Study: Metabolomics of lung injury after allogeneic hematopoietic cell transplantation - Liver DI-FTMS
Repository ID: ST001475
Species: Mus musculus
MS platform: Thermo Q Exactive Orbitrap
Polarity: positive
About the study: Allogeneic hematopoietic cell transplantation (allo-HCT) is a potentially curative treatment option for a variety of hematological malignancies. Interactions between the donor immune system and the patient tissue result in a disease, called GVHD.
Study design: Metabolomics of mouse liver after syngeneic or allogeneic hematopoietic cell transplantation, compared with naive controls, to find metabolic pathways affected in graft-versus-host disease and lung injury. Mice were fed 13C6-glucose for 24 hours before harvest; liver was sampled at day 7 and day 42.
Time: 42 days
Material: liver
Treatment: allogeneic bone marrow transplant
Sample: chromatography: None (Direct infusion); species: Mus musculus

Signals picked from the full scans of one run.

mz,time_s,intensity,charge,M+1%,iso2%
871.749,261,7.5e5,-,-,-
951.820,261,7.1e5,-,-,-
920.877,261,6.6e5,-,-,-
903.892,261,6.5e5,-,-,-
842.628,261,6.0e5,-,-,-
846.755,266,9.9e6,1,14,-
889.836,266,6.6e6,-,-,-
808.576,266,6.1e6,-,-,-
903.816,266,6.1e6,1,67,-
810.583,266,3.8e6,1,78,50
902.799,266,3.5e6,-,-,-
810.592,266,3.1e6,-,-,-
857.800,266,3.0e6,-,-,-
666.618,266,2.9e6,-,-,-
858.803,266,2.8e6,1,34,83
790.614,266,2.7e6,1,61,-
923.780,266,2.7e6,1,58,-
756.554,266,2.2e6,-,-,-
837.611,266,2.2e6,-,-,-
770.610,266,1.9e6,1,58,-
894.853,266,1.8e6,-,-,-
812.616,266,1.8e6,-,-,-
813.684,266,1.7e6,1,47,-
788.599,266,1.6e6,1,64,-
816.621,266,1.6e6,-,-,-
793.606,266,1.5e6,-,-,-
846.746,266,1.4e6,-,-,-
819.631,266,1.2e6,-,-,-
790.538,266,1.2e6,-,-,-
767.541,266,1.1e6,-,-,-
918.871,266,1.0e6,-,-,-
948.792,266,9.9e5,-,-,-
741.526,266,9.3e5,-,-,-
798.623,266,9.1e5,-,-,-
823.749,266,9.0e5,-,-,-
929.825,266,8.8e5,1,79,-
805.555,266,8.8e5,-,-,-
370.355,266,8.5e5,-,-,-
930.846,266,8.3e5,-,-,-
769.540,266,7.3e5,-,-,-
902.790,266,7.2e5,-,-,-
802.655,266,6.5e5,1,77,-
795.564,266,5.9e5,-,-,-
760.576,272,1.0e7,1,54,-
900.793,272,6.3e6,-,-,-
786.583,272,4.8e6,-,-,-
753.614,272,3.4e6,1,46,-
894.862,272,3.0e6,-,-,-
765.526,272,2.8e6,-,-,-
789.593,272,2.5e6,-,-,-
766.596,272,2.3e6,1,54,-
912.851,272,1.2e6,-,-,-
880.745,272,1.2e6,-,-,-
917.858,272,1.0e6,-,-,-
883.798,272,1.0e6,-,-,-
793.557,272,8.9e5,-,-,-
376.259,272,8.4e5,-,-,-
910.789,272,6.6e5,-,-,-
772.617,277,2.5e6,1,67,62
898.768,277,1.0e6,-,-,-
800.648,277,7.8e5,-,-,-
742.538,277,6.5e5,-,-,-
898.798,277,5.6e5,-,-,-
852.785,282,3.6e6,1,78,61
904.824,282,3.2e6,-,-,-
885.814,282,3.1e6,-,-,-
856.796,282,3.0e6,1,64,-
863.821,282,2.6e6,-,-,-
851.771,282,2.3e6,-,-,-
889.827,282,1.8e6,1,65,-
703.575,282,1.7e6,-,-,-
817.624,282,1.4e6,-,-,-
838.614,282,1.3e6,-,-,-
898.875,282,1.3e6,-,-,-
863.812,282,1.2e6,-,-,-
795.613,282,1.2e6,-,-,-
793.624,282,1.1e6,-,-,-
927.802,282,1.0e6,1,73,-
878.729,282,9.6e5,-,-,-
862.826,282,9.5e5,-,-,-
770.561,282,9.3e5,-,-,-
783.562,282,7.8e5,-,-,-
902.744,282,6.9e5,-,-,-
932.791,282,6.7e5,-,-,-
743.533,282,6.2e5,-,-,-
791.626,282,6.1e5,-,-,-
770.543,282,5.8e5,-,-,-
874.786,288,4.3e7,-,-,-
758.570,288,2.9e7,1,65,-
876.793,288,2.3e7,1,21,65
782.569,288,2.0e7,1,59,35
874.777,288,1.5e7,1,7,59
810.601,288,1.5e7,-,-,-
786.601,288,1.3e7,-,-,-
898.786,288,1.2e7,1,83,20
900.801,288,1.2e7,1,79,55
761.580,288,1.1e7,1,30,-
880.806,288,9.7e6,1,53,92
848.770,288,9.4e6,1,84,51
896.770,288,9.4e6,-,-,-
881.809,288,8.9e6,1,38,89
871.758,288,8.7e6,-,-,-
847.758,288,8.1e6,1,63,65
888.833,288,7.5e6,1,58,83
886.826,288,7.4e6,-,-,-
762.583,288,6.0e6,-,-,-
920.770,288,5.4e6,1,90,-
834.601,288,5.4e6,1,26,43
891.843,288,4.9e6,1,74,53
892.855,288,4.9e6,1,53,-
922.786,288,4.8e6,-,-,-
898.777,288,4.8e6,-,-,-
885.832,288,4.7e6,-,-,-
764.523,288,4.7e6,-,-,-
668.634,288,4.6e6,1,50,22
809.588,288,4.6e6,-,-,-
890.848,288,4.6e6,-,-,-
894.754,288,4.6e6,-,-,-
881.800,288,3.8e6,-,-,-
905.827,288,3.2e6,1,66,45
855.794,288,3.0e6,1,69,65
764.590,288,2.9e6,-,-,-
859.807,288,2.9e6,1,35,-
786.592,288,2.9e6,-,-,-
787.587,288,2.9e6,-,-,-
845.742,288,2.7e6,-,-,-
269.226,288,2.6e6,-,-,-
895.865,288,2.5e6,1,78,-
811.586,288,2.5e6,-,-,-
925.805,288,2.2e6,-,-,-
855.785,288,2.2e6,-,-,-
767.533,288,2.1e6,1,52,-
766.529,288,2.0e6,-,-,-
812.655,288,2.0e6,1,65,-
780.552,288,1.9e6,-,-,-
766.538,288,1.9e6,-,-,-
771.613,288,1.9e6,-,-,-
904.760,288,1.8e6,1,83,-
866.831,288,1.8e6,1,52,59
757.557,288,1.6e6,-,-,-
946.785,288,1.6e6,1,83,-
907.779,288,1.5e6,-,-,-
908.837,288,1.4e6,-,-,-
496.340,288,1.4e6,1,46,-
796.617,288,1.3e6,1,72,-
914.848,288,1.3e6,1,82,92
919.758,288,1.2e6,-,-,-
899.878,288,1.2e6,-,-,-
732.554,288,1.2e6,-,-,-
817.606,288,1.2e6,-,-,-
820.617,288,1.1e6,-,-,-
928.832,288,1.1e6,-,-,-
916.864,288,1.1e6,1,93,-
821.742,288,1.1e6,1,78,-
865.836,288,1.1e6,1,88,85
950.811,288,9.5e5,-,-,-
771.564,288,9.1e5,-,-,-
901.885,288,8.8e5,-,-,-
829.555,288,8.7e5,-,-,-
791.542,288,8.7e5,-,-,-
790.606,288,8.3e5,-,-,-
822.641,288,8.0e5,-,-,-
798.641,288,7.8e5,-,-,-
860.770,288,7.7e5,-,-,-
529.399,288,7.6e5,-,-,-
925.787,288,7.1e5,-,-,-
787.508,288,7.0e5,-,-,-
899.801,288,7.0e5,-,-,-
931.847,288,6.9e5,-,-,-
842.723,288,6.9e5,-,-,-
742.529,288,6.6e5,-,-,-
840.621,288,6.5e5,-,-,-
829.799,288,6.2e5,-,-,-
415.212,288,6.1e5,-,-,-
878.744,288,5.4e5,-,-,-
831.563,288,5.3e5,-,-,-
823.626,288,5.2e5,-,-,-
885.823,293,7.2e6,1,51,97
812.607,293,5.5e6,1,22,55
862.817,293,3.1e6,1,35,-
768.554,293,3.1e6,-,-,-
734.570,293,2.7e6,1,55,-
865.828,293,2.1e6,1,45,60
740.523,293,1.9e6,-,-,-
667.622,293,1.4e6,-,-,-
792.554,293,1.3e6,-,-,-
813.602,293,9.0e5,-,-,-
882.751,293,8.5e5,-,-,-
744.554,293,8.3e5,-,-,-
913.836,293,7.9e5,-,-,-
642.618,293,7.6e5,-,-,-
821.638,293,7.1e5,-,-,-
931.851,293,6.9e5,-,-,-
801.651,293,6.7e5,-,-,-
807.562,293,6.7e5,-,-,-
681.651,293,6.6e5,-,-,-
799.644,293,6.4e5,-,-,-
773.553,293,6.4e5,-,-,-
889.805,293,5.9e5,-,-,-
316.321,293,5.3e5,-,-,-
816.621,299,1.7e6,-,-,-
910.842,299,1.5e6,-,-,-
804.551,299,1.5e6,-,-,-
895.856,299,1.3e6,1,70,-
536.165,299,1.2e6,-,-,-
524.371,299,1.1e6,-,-,-
818.723,299,9.1e5,-,-,-
912.832,299,8.1e5,-,-,-
886.786,299,7.3e5,1,83,-
270.279,299,6.6e5,-,-,-
871.848,299,6.1e5,-,-,-
850.768,304,3.6e6,-,-,-
765.602,304,1.3e6,-,-,-
853.796,304,1.3e6,-,-,-
794.628,304,1.3e6,1,76,-
828.551,304,1.2e6,-,-,-
884.801,304,1.0e6,-,-,-
861.823,304,9.5e5,-,-,-
855.802,304,8.5e5,-,-,-
903.398,304,6.6e5,-,-,-
920.770,309,4.8e6,-,-,-
701.619,309,2.7e6,1,51,-
879.741,309,1.3e6,-,-,-
781.555,309,1.3e6,-,-,-
852.793,309,1.3e6,-,-,-
877.726,309,1.2e6,-,-,-
944.770,309,1.2e6,-,-,-
505.411,309,1.1e6,-,-,-
599.390,309,1.0e6,-,-,-
900.881,309,8.9e5,-,-,-
776.639,309,8.3e5,-,-,-
930.848,309,7.9e5,-,-,-
950.817,309,7.1e5,-,-,-
195.102,309,7.1e5,-,-,-
886.808,309,6.7e5,-,-,-
806.559,309,5.4e5,-,-,-
889.768,309,4.9e5,-,-,-
195.123,315,8.9e5,-,-,-
202.078,320,8.0e6,1,19,-
202.078,331,6.8e5,-,-,-
205.092,337,1.1e3,-,-,-
202.074,337,8.1e2,-,-,-
202.075,337,7.5e2,-,-,-
216.081,337,7.5e2,-,-,-
202.073,337,4.6e2,-,-,-
203.085,343,7.4e4,-,-,-
200.062,343,1.4e3,-,-,-
192.093,343,1.1e3,-,-,-
214.065,343,1.1e3,-,-,-
190.065,343,9.8e2,-,-,-
202.081,343,7.5e2,-,-,-
190.073,343,7.3e2,-,-,-
219.080,343,4.9e2,-,-,-
202.067,343,3.2e2,-,-,-
206.109,348,6.4e2,-,-,-
187.223,348,2.9e2,-,-,-
202.080,354,1.9e3,-,-,-
946.782,371,1.4e6,1,40,-
849.767,377,6.6e6,1,67,-
903.811,377,5.3e6,-,-,-
849.764,377,4.5e6,1,70,-
921.773,377,4.4e6,-,-,-
816.621,377,1.8e6,1,72,-
909.829,377,1.7e6,1,85,-
908.825,377,1.7e6,1,52,86
926.798,377,1.6e6,-,-,-
903.802,377,1.6e6,-,-,-
735.573,377,1.4e6,-,-,-
792.553,377,1.4e6,-,-,-
879.740,377,1.2e6,1,88,-
899.875,377,1.1e6,1,70,-
929.831,377,1.1e6,-,-,-
919.869,377,9.4e5,-,-,-
776.638,377,9.2e5,-,-,-
931.850,377,8.9e5,-,-,-
908.816,377,8.4e5,-,-,-
902.888,377,6.8e5,-,-,-
889.768,377,6.1e5,-,-,-
816.612,377,5.7e5,-,-,-
911.845,382,1.4e6,-,-,-
783.562,388,7.1e5,-,-,-
952.819,388,6.6e5,-,-,-
681.651,388,5.9e5,-,-,-
946.785,393,1.5e6,1,94,-
929.835,393,1.1e6,1,54,-
929.819,393,9.9e5,1,63,-
376.259,393,5.7e5,-,-,-
905.801,393,4.9e5,-,-,-
815.617,398,1.9e6,-,-,-
818.627,398,1.3e6,-,-,-
916.853,398,1.1e6,-,-,-
758.561,398,8.1e5,-,-,-
915.843,398,7.1e5,-,-,-
790.559,398,6.9e5,-,-,-
871.848,398,6.5e5,-,-,-
932.790,398,6.2e5,-,-,-
743.533,398,6.0e5,-,-,-
881.757,398,5.2e5,-,-,-
905.763,404,1.3e6,-,-,-
793.556,404,7.9e5,-,-,-
344.228,404,5.5e5,-,-,-
793.549,404,5.4e5,-,-,-
920.761,404,4.9e5,-,-,-
851.780,409,4.9e6,-,-,-
851.771,409,2.1e6,-,-,-
912.850,409,1.5e6,-,-,-
794.619,409,5.2e5,-,-,-
820.739,414,1.4e6,1,75,-
636.556,414,5.3e5,-,-,-
920.770,420,5.2e6,-,-,-
909.832,420,1.9e6,-,-,-
926.803,420,1.7e6,-,-,-
911.846,420,1.5e6,-,-,-
911.837,420,1.4e6,-,-,-
902.887,420,6.9e5,-,-,-
880.743,425,1.2e6,-,-,-
898.798,425,6.2e5,-,-,-
904.895,425,5.3e5,-,-,-
415.212,425,5.3e5,-,-,-
906.819,431,2.5e6,-,-,-
173.449,431,1.1e6,-,-,-
936.832,431,5.8e5,-,-,-
783.573,436,1.3e7,-,-,-
849.773,436,7.7e6,-,-,-
858.801,436,3.2e6,-,-,-
858.794,436,2.4e6,-,-,-
910.835,436,1.7e6,1,59,-
794.627,436,1.3e6,-,-,-
388.394,436,1.3e6,-,-,-
915.851,436,1.3e6,-,-,-
950.807,436,1.1e6,-,-,-
929.811,436,8.1e5,-,-,-
889.804,436,7.9e5,1,67,66
932.855,436,7.6e5,-,-,-
799.627,436,6.9e5,-,-,-
793.615,436,6.6e5,-,-,-
944.864,436,6.5e5,-,-,-
791.626,436,6.4e5,-,-,-
928.760,436,5.9e5,-,-,-
862.785,436,5.9e5,-,-,-
829.799,436,5.9e5,-,-,-
933.794,436,5.5e5,-,-,-
901.817,436,5.4e5,-,-,-
774.561,436,5.1e5,-,-,-
872.770,441,3.5e7,-,-,-
903.812,441,6.4e6,-,-,-
821.742,441,1.2e6,-,-,-
952.822,441,5.9e5,-,-,-
854.790,447,3.2e6,-,-,-
734.569,447,3.2e6,-,-,-
793.624,447,1.2e6,-,-,-
843.727,447,5.7e5,-,-,-
758.570,452,2.9e7,-,-,-
921.773,452,4.9e6,-,-,-
852.774,452,2.2e6,-,-,-
946.786,452,1.5e6,1,83,-
929.835,452,1.4e6,-,-,-
906.812,452,1.4e6,-,-,-
796.634,452,9.6e5,-,-,-
919.874,452,8.8e5,-,-,-
776.638,452,8.8e5,-,-,-
901.885,452,8.3e5,-,-,-
344.228,452,7.2e5,-,-,-
938.757,452,5.7e5,-,-,-
842.628,452,5.6e5,-,-,-
826.760,452,5.3e5,-,-,-
841.624,452,5.3e5,-,-,-
908.828,457,2.4e6,-,-,-
888.801,457,1.0e6,1,90,51
833.783,457,5.2e5,-,-,-
817.624,468,1.4e6,-,-,-
776.637,468,8.2e5,-,-,-
903.892,474,6.8e5,-,-,-
869.850,474,6.1e5,-,-,-
947.789,479,1.4e6,-,-,-
794.627,479,1.2e6,-,-,-
879.740,479,1.2e6,1,83,-
932.860,479,9.3e5,-,-,-
849.771,484,7.5e6,-,-,-
852.782,484,3.9e6,-,-,-
926.806,484,1.7e6,-,-,-
928.832,484,1.7e6,-,-,-
820.739,484,1.5e6,1,78,-
818.627,484,1.4e6,-,-,-
916.863,484,1.1e6,-,-,-
932.790,484,7.8e5,-,-,-
770.543,484,6.5e5,-,-,-
895.758,490,3.8e6,-,-,-
781.556,490,1.1e6,-,-,-
798.641,490,7.8e5,-,-,-
611.544,490,6.2e5,-,-,-
834.786,490,6.1e5,-,-,-
415.212,490,5.5e5,-,-,-
792.553,495,1.4e6,1,62,-
173.449,495,1.2e6,-,-,-
908.782,495,1.0e6,-,-,-
888.801,495,9.5e5,-,-,-
826.655,495,6.8e5,-,-,-
841.624,495,6.5e5,-,-,-
790.623,495,6.2e5,-,-,-
